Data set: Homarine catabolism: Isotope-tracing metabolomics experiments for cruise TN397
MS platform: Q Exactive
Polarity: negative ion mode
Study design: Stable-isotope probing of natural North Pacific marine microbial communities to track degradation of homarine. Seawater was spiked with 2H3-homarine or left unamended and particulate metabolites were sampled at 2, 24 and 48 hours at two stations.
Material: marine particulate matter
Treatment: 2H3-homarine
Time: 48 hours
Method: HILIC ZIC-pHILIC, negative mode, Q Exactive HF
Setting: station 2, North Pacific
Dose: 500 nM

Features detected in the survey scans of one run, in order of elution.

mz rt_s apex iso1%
214.0813 838 8.5e4 -
61.0011 839 2.9e5 -
124.0506 839 2.5e5 -
76.9902 840 1.5e5 -
180.9574 842 7.4e4 -
190.9743 842 4.7e4 -
200.9859 844 8.0e4 -
148.0620 844 4.6e4 -
124.0505 849 3.5e5 -
132.9833 849 1.9e5 -
85.0395 849 6.1e4 -
206.9520 849 5.9e4 -
167.0568 849 5.2e4 -
99.0076 849 4.7e4 -
107.0239 850 3.8e5 -
61.0057 850 6.8e4 -
168.0407 850 5.7e4 -
98.9728 850 5.1e4 -
168.9805 851 2.7e5 -
158.0715 851 8.0e4 -
180.0771 851 6.8e4 -
92.9588 851 5.2e4 -
255.0996 851 4.6e4 -
146.0453 851 4.4e4 -
176.0571 852 5.2e4 -
133.9841 854 6.2e4 -
96.0192 854 4.5e4 -
157.1225 855 1.3e5 -
215.0095 855 5.7e4 -
171.0057 855 4.7e4 -
228.0696 856 4.8e4 -
259.0226 857 1.3e5 -
141.0296 857 4.7e4 -
223.0457 858 1.8e5 -
140.9646 858 1.3e5 -
151.0616 858 8.7e4 -
122.0713 858 5.0e4 -
141.0659 858 4.9e4 -
229.0841 858 4.6e4 -
161.0824 859 1.2e5 -
